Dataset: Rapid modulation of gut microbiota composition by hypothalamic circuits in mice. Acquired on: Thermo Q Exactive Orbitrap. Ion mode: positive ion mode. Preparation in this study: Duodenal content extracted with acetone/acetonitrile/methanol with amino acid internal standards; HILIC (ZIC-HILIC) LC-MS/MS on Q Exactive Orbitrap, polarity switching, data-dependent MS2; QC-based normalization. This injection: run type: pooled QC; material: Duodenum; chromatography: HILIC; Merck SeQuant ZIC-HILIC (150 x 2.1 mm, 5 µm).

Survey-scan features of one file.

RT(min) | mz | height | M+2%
9.85 | 198.0971 | 3.9e5 | -
9.85 | 462.2372 | 3.2e5 | -
9.85 | 454.2658 | 1.7e5 | -
9.85 | 332.1701 | 1.5e5 | -
9.85 | 389.2019 | 1.5e5 | -
9.85 | 81.0469 | 1.4e5 | -
9.85 | 194.1175 | 1.4e5 | -
9.85 | 413.2387 | 1.4e5 | -
9.85 | 190.1203 | 8.9e4 | -
9.85 | 224.0116 | 7.9e4 | -
9.90 | 191.1049 | 1.5e6 | -
9.90 | 118.0648 | 9.7e5 | -
9.90 | 324.1552 | 8.7e5 | -
9.90 | 430.2655 | 3.2e5 | -
9.90 | 419.2506 | 3.0e5 | -
9.90 | 501.3028 | 2.2e5 | -
9.90 | 428.2499 | 2.0e5 | -
9.90 | 344.1812 | 1.9e5 | -
9.90 | 555.3133 | 1.4e5 | -
9.95 | 534.3261 | 4.9e5 | -
9.95 | 531.2770 | 4.5e5 | -
9.95 | 388.2182 | 4.2e5 | -
9.95 | 186.1487 | 1.5e5 | -
10.06 | 253.1177 | 7.5e5 | -
10.06 | 176.1392 | 5.3e5 | -
10.06 | 156.0420 | 4.1e5 | -
10.06 | 92.0022 | 2.4e5 | -
10.06 | 73.0882 | 1.5e5 | -
10.11 | 231.1450 | 4.2e5 | -
10.11 | 251.1054 | 2.0e5 | -
10.11 | 234.1486 | 1.3e5 | -
10.11 | 97.0760 | 1.0e5 | -
10.11 | 218.1208 | 9.3e4 | -
10.16 | 74.0964 | 1.4e6 | -
10.16 | 317.1815 | 1.2e6 | -
10.16 | 116.0370 | 1.0e6 | -
10.16 | 152.0705 | 9.6e5 | -
10.16 | 116.0649 | 8.0e5 | -
10.16 | 118.0972 | 4.5e5 | -
10.16 | 280.1288 | 4.5e5 | -
10.16 | 302.1709 | 3.1e5 | -
10.16 | 432.2449 | 2.2e5 | -
10.16 | 402.2340 | 2.0e5 | -
10.16 | 83.0657 | 1.2e5 | -
10.22 | 75.0756 | 1.4e6 | -
10.22 | 161.0920 | 7.5e5 | -
10.22 | 148.0969 | 3.4e5 | -
10.22 | 417.2335 | 2.0e5 | -
10.22 | 136.0618 | 1.8e5 | -
10.22 | 786.5993 | 1.8e5 | -
10.22 | 759.5714 | 1.4e5 | -
10.22 | 517.2978 | 1.3e5 | -
10.22 | 388.2533 | 1.1e5 | -
10.22 | 106.0505 | 1.0e5 | -
10.27 | 76.0757 | 1.5e6 | -
10.27 | 246.1446 | 1.2e6 | -
10.27 | 407.1592 | 4.4e5 | -
10.27 | 260.1601 | 3.3e5 | -
10.27 | 347.1919 | 3.0e5 | -
10.27 | 134.1061 | 1.9e5 | -
10.27 | 492.2476 | 1.7e5 | -
10.27 | 437.2031 | 1.4e5 | -
10.27 | 418.2280 | 1.0e5 | -
10.27 | 68.0496 | 5.3e4 | -
10.32 | 141.0658 | 1.5e6 | -
10.32 | 79.0291 | 7.8e5 | -
10.32 | 468.3180 | 6.8e5 | -
10.32 | 94.0526 | 6.3e5 | -
10.32 | 247.1286 | 6.0e5 | -
10.32 | 334.1394 | 5.7e5 | -
10.32 | 318.1655 | 3.3e5 | -
10.32 | 187.1076 | 2.2e5 | -
10.32 | 387.2598 | 2.0e5 | -
10.32 | 391.2180 | 1.9e5 | -
10.32 | 127.0865 | 1.1e5 | -
10.32 | 80.0369 | 8.4e4 | -
10.32 | 257.1604 | 8.3e4 | -
10.38 | 79.9897 | 1.5e6 | -
10.38 | 128.0705 | 1.3e6 | -
10.38 | 243.1826 | 9.8e5 | -
10.38 | 219.1337 | 8.2e5 | -
10.38 | 196.0968 | 6.1e5 | -
10.38 | 221.1696 | 5.0e5 | -
10.38 | 515.2818 | 4.1e5 | -
10.38 | 66.0340 | 3.2e5 | -
10.38 | 105.0678 | 3.0e5 | -
10.38 | 373.2077 | 2.7e5 | -
10.38 | 377.2026 | 2.7e5 | -
10.38 | 142.1227 | 2.6e5 | -
10.38 | 442.2890 | 2.3e5 | -
10.38 | 79.0417 | 2.0e5 | -
10.38 | 152.0542 | 1.8e5 | -
10.38 | 316.1862 | 1.7e5 | -
10.38 | 485.3585 | 1.7e5 | -
10.38 | 444.2445 | 1.5e5 | -
10.38 | 488.2502 | 1.1e5 | -
10.38 | 454.3019 | 1.1e5 | -
10.38 | 274.0225 | 9.7e4 | -
10.38 | 291.1741 | 9.1e4 | -
10.38 | 703.5733 | 7.2e4 | -
10.38 | 87.0552 | 6.2e4 | -
10.38 | 75.0553 | 5.2e4 | -
10.43 | 88.0757 | 6.6e5 | -
10.43 | 106.0863 | 6.0e5 | -
10.43 | 320.1811 | 4.6e5 | -
10.43 | 134.0813 | 2.7e5 | -
10.43 | 290.1598 | 2.4e5 | -
10.43 | 575.2824 | 1.9e5 | -
10.43 | 126.0340 | 1.8e5 | -
10.43 | 138.1158 | 1.7e5 | -
10.43 | 322.1425 | 1.3e5 | -
10.43 | 129.1047 | 1.2e5 | -
10.43 | 400.2187 | 1.1e5 | -
10.43 | 156.1384 | 1.0e5 | -
10.43 | 428.2858 | 1.0e5 | -
10.43 | 96.0444 | 7.7e4 | -
10.43 | 130.0610 | 5.8e4 | -
10.48 | 162.1672 | 1.3e6 | -
10.48 | 162.1216 | 1.3e6 | -
10.48 | 105.0423 | 1.1e6 | -
10.48 | 357.2491 | 1.1e6 | -
10.48 | 162.0589 | 8.4e5 | -
10.48 | 67.0418 | 7.3e5 | -
10.48 | 108.0682 | 6.9e5 | -
10.48 | 83.0577 | 5.6e5 | -
10.48 | 88.1121 | 5.0e5 | -
10.48 | 120.0556 | 3.5e5 | -
10.48 | 616.3292 | 2.9e5 | -
10.48 | 144.0655 | 2.8e5 | -
10.48 | 184.0941 | 2.6e5 | -
10.48 | 357.2130 | 2.4e5 | -
10.48 | 200.1642 | 2.3e5 | -
10.48 | 213.1232 | 2.0e5 | -
10.48 | 430.2294 | 1.7e5 | -
10.48 | 81.0422 | 1.6e5 | -
10.48 | 129.1022 | 1.6e5 | -
10.48 | 62.0602 | 1.5e5 | -
10.48 | 172.1330 | 1.4e5 | -
10.48 | 151.0965 | 1.4e5 | -
10.48 | 446.2598 | 1.2e5 | -
10.48 | 310.1399 | 1.1e5 | -
10.48 | 92.1102 | 1.1e5 | -
10.48 | 113.0710 | 1.1e5 | -
10.48 | 521.5111 | 1.1e5 | -
10.48 | 153.0659 | 9.5e4 | -
10.48 | 206.1174 | 9.5e4 | -
10.48 | 132.1425 | 9.4e4 | -
10.48 | 81.0643 | 7.0e4 | -
10.48 | 102.1277 | 6.4e4 | -
10.48 | 95.0635 | 5.8e4 | -
10.54 | 162.1026 | 1.4e6 | -
10.54 | 162.0564 | 1.3e6 | -
10.54 | 127.0502 | 1.1e6 | -
10.54 | 84.0808 | 1.0e6 | -
10.54 | 146.0812 | 9.8e5 | -
10.54 | 162.1236 | 9.6e5 | -
10.54 | 162.1694 | 7.9e5 | -
10.54 | 103.0390 | 7.2e5 | -
10.54 | 128.1264 | 5.5e5 | -
10.54 | 276.1552 | 3.7e5 | -
10.54 | 317.1813 | 2.7e5 | -
10.54 | 375.1875 | 2.1e5 | -
10.54 | 192.1230 | 1.7e5 | -
10.54 | 122.0712 | 1.4e5 | -
10.54 | 83.0652 | 1.3e5 | -
10.54 | 389.2023 | 1.2e5 | -
10.54 | 96.0574 | 1.1e5 | -
10.54 | 100.1118 | 1.1e5 | -
10.54 | 176.1281 | 1.1e5 | -
10.54 | 92.0023 | 1.0e5 | -
10.54 | 143.1180 | 7.6e4 | -
10.54 | 81.0251 | 6.5e4 | -
10.54 | 92.0369 | 6.5e4 | -
10.59 | 156.0422 | 9.9e5 | -
10.59 | 260.1603 | 4.4e5 | -
10.59 | 162.1307 | 2.3e5 | -
10.59 | 162.0874 | 1.4e5 | -
10.59 | 348.1761 | 1.2e5 | -
10.59 | 144.0809 | 7.6e4 | -
10.64 | 303.1659 | 7.9e5 | -
10.64 | 246.1446 | 6.1e5 | -
10.64 | 126.0550 | 3.3e5 | -
10.64 | 341.1218 | 2.8e5 | -
10.64 | 162.1401 | 1.6e5 | -
10.64 | 134.1086 | 1.2e5 | -
10.64 | 106.0524 | 1.2e5 | -
10.64 | 85.0274 | 1.0e5 | -
10.64 | 233.0785 | 8.4e4 | -
10.64 | 123.0967 | 8.1e4 | -
10.64 | 223.8760 | 6.9e4 | -
10.70 | 112.8957 | 1.0e6 | -
10.70 | 284.0294 | 6.5e5 | -
10.70 | 114.8926 | 3.1e5 | -
10.70 | 140.9948 | 2.9e5 | -
10.70 | 190.9120 | 2.9e5 | -
10.70 | 196.8572 | 2.1e5 | -
10.70 | 139.9147 | 1.3e5 | -
10.75 | 460.7678 | 1.3e6 | -
10.75 | 80.9867 | 1.1e6 | -
10.75 | 544.7296 | 8.8e5 | -
10.75 | 63.0636 | 8.7e5 | -
10.75 | 79.9704 | 7.9e5 | -
10.75 | 80.0084 | 7.8e5 | -
10.75 | 626.6925 | 7.6e5 | -
10.75 | 121.0163 | 6.1e5 | -
10.75 | 294.8430 | 5.8e5 | -
10.75 | 126.9207 | 5.2e5 | -
10.75 | 628.6909 | 4.8e5 | -
10.75 | 210.8821 | 4.8e5 | -
10.75 | 710.6543 | 4.0e5 | -
10.75 | 136.9403 | 3.4e5 | -
10.75 | 220.9013 | 3.0e5 | -
10.75 | 378.8044 | 2.6e5 | -
10.75 | 280.8182 | 2.4e5 | -
10.75 | 274.8731 | 2.3e5 | -
10.75 | 168.9300 | 1.9e5 | -
10.75 | 282.8157 | 1.9e5 | -
10.75 | 794.6141 | 1.9e5 | -
10.75 | 364.7794 | 1.4e5 | -
10.75 | 796.6121 | 1.3e5 | -
10.75 | 160.1334 | 1.3e5 | -
10.75 | 448.7407 | 7.2e4 | -
10.80 | 79.9924 | 1.6e6 | -
10.80 | 187.1077 | 1.1e6 | -
10.85 | 106.9505 | 1.4e5 | -
10.91 | 164.0917 | 1.8e5 | -
10.91 | 348.1762 | 1.3e5 | -
10.96 | 165.9763 | 1.1e6 | -
10.96 | 116.1070 | 3.0e5 | -
10.96 | 103.0866 | 2.3e5 | -
10.96 | 128.1070 | 1.0e5 | -
10.96 | 118.0653 | 4.2e4 | -
11.01 | 148.0038 | 1.6e6 | -
11.01 | 198.0872 | 1.3e6 | -
11.01 | 74.0601 | 8.5e5 | -
11.01 | 90.0913 | 5.0e5 | -
11.01 | 284.1601 | 3.1e5 | -
11.01 | 147.0762 | 2.9e5 | -
11.01 | 188.1030 | 2.8e5 | -
11.01 | 157.0972 | 2.8e5 | -
11.01 | 121.0646 | 2.1e5 | -
11.01 | 418.2292 | 1.0e5 | -
11.01 | 110.0599 | 9.7e4 | -
11.01 | 123.0855 | 9.5e4 | -
11.01 | 124.0588 | 8.2e4 | -
11.01 | 130.1087 | 7.8e4 | -
11.01 | 111.0553 | 6.6e4 | -
11.01 | 180.0867 | 6.6e4 | -
11.01 | 83.0658 | 6.5e4 | -
11.01 | 147.0844 | 4.4e4 | -
11.07 | 162.0760 | 1.2e6 | -
11.07 | 215.0695 | 9.9e5 | -
11.07 | 189.1233 | 8.4e5 | -
11.07 | 245.1857 | 8.3e5 | -
11.07 | 203.1391 | 3.8e5 | -
11.07 | 157.1083 | 1.6e5 | -
11.07 | 177.1022 | 1.4e5 | -
11.07 | 160.0757 | 1.1e5 | -
11.07 | 121.0841 | 1.1e5 | -
11.07 | 118.0821 | 1.0e5 | -
11.07 | 114.0550 | 9.3e4 | -
11.07 | 204.1230 | 8.7e4 | -
11.07 | 168.1230 | 7.7e4 | -
11.07 | 145.1335 | 6.5e4 | -
11.07 | 184.9856 | 5.7e4 | -
11.07 | 131.1179 | 3.9e4 | -
11.12 | 105.0424 | 1.2e6 | -
11.12 | 215.1389 | 1.2e6 | -
11.12 | 90.0324 | 7.9e5 | -
11.12 | 329.1817 | 5.9e5 | -
11.12 | 347.1922 | 5.5e5 | -
11.12 | 333.1764 | 5.4e5 | -
11.12 | 502.2615 | 4.4e5 | -
11.12 | 117.0658 | 4.1e5 | -
11.12 | 258.1446 | 3.1e5 | -
11.12 | 276.1550 | 2.4e5 | -
11.12 | 306.1656 | 2.2e5 | -
11.12 | 758.5683 | 2.0e5 | -
11.12 | 485.2714 | 1.8e5 | -
11.12 | 89.0709 | 9.1e4 | -
11.12 | 782.5674 | 7.1e4 | -
11.12 | 115.0633 | 5.8e4 | -
11.18 | 131.0816 | 1.4e6 | -
11.18 | 91.0520 | 1.2e6 | -
11.18 | 239.1024 | 5.8e5 | -
11.18 | 322.1064 | 5.6e5 | -
11.18 | 388.2185 | 3.1e5 | -
11.18 | 688.1560 | 2.1e5 | -
11.18 | 374.2030 | 1.3e5 | -
11.23 | 132.1160 | 1.4e6 | -
11.23 | 90.0771 | 1.9e5 | -
11.23 | 106.0524 | 1.3e5 | -
11.23 | 87.0553 | 1.2e5 | -
11.23 | 121.0810 | 1.1e5 | -
11.23 | 184.0733 | 8.4e4 | -
11.23 | 388.2537 | 7.2e4 | -
11.23 | 344.2275 | 6.7e4 | -
11.23 | 81.0252 | 6.3e4 | -
11.28 | 72.0552 | 1.3e6 | -
11.28 | 87.0786 | 1.3e6 | -
11.28 | 285.1277 | 8.1e5 | -
11.28 | 136.0480 | 7.3e5 | -
11.28 | 115.0503 | 5.4e5 | -
11.28 | 249.1554 | 2.5e5 | -
11.28 | 67.0292 | 2.1e5 | -
11.28 | 172.0307 | 1.8e5 | -
11.28 | 243.1700 | 1.8e5 | -
11.28 | 92.0022 | 1.4e5 | -
11.33 | 132.0925 | 5.6e5 | -
11.33 | 175.1075 | 4.7e5 | -
11.33 | 132.0971 | 3.6e5 | -
11.33 | 83.0812 | 1.8e5 | -
11.33 | 195.1228 | 9.8e4 | -
11.33 | 111.0917 | 9.2e4 | -
11.38 | 363.1870 | 3.5e5 | -
11.38 | 407.2286 | 3.2e5 | -
11.38 | 245.1354 | 1.8e5 | -
11.38 | 462.2196 | 1.1e5 | -
11.44 | 62.0603 | 1.0e6 | -
11.44 | 88.0757 | 6.7e5 | -
11.44 | 243.1827 | 6.0e5 | -
11.44 | 182.9852 | 4.0e5 | -
11.44 | 485.3586 | 3.1e5 | -
11.44 | 204.1342 | 2.3e5 | -
11.44 | 138.1157 | 9.5e4 | -
11.44 | 142.1169 | 9.4e4 | -
11.44 | 521.5122 | 6.2e4 | -
11.49 | 188.1282 | 3.9e5 | -
11.49 | 153.9908 | 1.7e5 | -
11.49 | 81.0423 | 1.4e5 | -
11.49 | 162.0583 | 7.9e4 | -
11.49 | 200.1645 | 6.4e4 | -
11.49 | 121.0841 | 5.9e4 | -
11.55 | 144.0477 | 5.8e5 | -
11.55 | 156.9638 | 3.3e5 | -
11.55 | 140.0819 | 1.3e5 | -
11.55 | 215.1389 | 6.7e4 | -
11.60 | 308.9543 | 1.6e6 | -
11.60 | 510.0118 | 1.5e6 | -
11.60 | 104.9924 | 1.2e6 | -
11.60 | 577.9991 | 9.5e5 | -
11.60 | 105.0386 | 9.1e5 | -
11.60 | 105.0462 | 8.9e5 | -
11.60 | 65.0130 | 8.4e5 | -
11.60 | 90.9740 | 6.8e5 | -
11.60 | 512.9168 | 6.6e5 | -
11.60 | 645.9865 | 6.3e5 | -
11.60 | 90.9798 | 5.5e5 | -
11.60 | 134.0188 | 4.8e5 | -
11.60 | 713.9736 | 3.9e5 | -
11.60 | 105.0474 | 3.7e5 | -
11.60 | 105.0709 | 3.6e5 | -
11.60 | 82.0264 | 3.1e5 | -
11.60 | 90.9996 | 2.7e5 | -
11.60 | 131.9991 | 2.2e5 | -
11.60 | 269.9935 | 2.0e5 | -
11.60 | 176.0659 | 1.7e5 | -
11.60 | 105.0357 | 1.5e5 | -
11.60 | 162.0501 | 1.3e5 | -
11.60 | 337.9808 | 1.0e5 | -
11.60 | 176.0406 | 1.0e5 | -
11.60 | 73.7334 | 9.3e4 | -
11.60 | 133.0986 | 8.7e4 | -
11.60 | 122.0578 | 8.4e4 | -
11.60 | 87.0998 | 6.9e4 | -
11.60 | 90.7302 | 6.3e4 | -
11.60 | 131.9626 | 6.0e4 | -
11.60 | 70.5407 | 5.3e4 | -
11.65 | 770.8511 | 1.3e6 | -
11.65 | 376.9418 | 1.1e6 | -
11.65 | 838.8382 | 1.0e6 | -
11.65 | 444.9292 | 9.4e5 | -
11.65 | 158.9566 | 6.3e5 | -
11.65 | 129.0659 | 4.4e5 | -
11.65 | 580.9044 | 4.3e5 | -
11.65 | 392.0341 | 3.8e5 | -
11.65 | 370.0520 | 3.3e5 | -
11.65 | 648.8914 | 2.6e5 | -
11.65 | 716.8783 | 2.5e5 | -
11.65 | 131.9980 | 2.0e5 | -
11.65 | 159.0189 | 1.5e5 | -
11.65 | 62.9867 | 1.2e5 | -
11.65 | 173.0298 | 1.2e5 | -
11.65 | 284.9100 | 8.8e4 | -
11.65 | 218.9199 | 7.0e4 | -
11.65 | 150.9322 | 5.6e4 | -
11.71 | 64.0178 | 1.2e6 | -
11.71 | 106.0394 | 1.0e6 | -
11.71 | 105.0458 | 8.5e5 | -
11.71 | 433.0927 | 7.7e5 | -
11.71 | 64.0300 | 5.1e5 | -
11.71 | 64.0133 | 3.3e5 | -
11.71 | 191.1026 | 3.1e5 | -
11.71 | 105.0366 | 2.5e5 | -
11.71 | 226.9364 | 2.1e5 | -
11.71 | 132.0089 | 1.6e5 | -
11.71 | 460.0212 | 1.5e5 | -
11.71 | 133.0002 | 1.4e5 | -
11.76 | 158.9722 | 3.5e5 | -
11.76 | 90.9804 | 3.3e5 | -
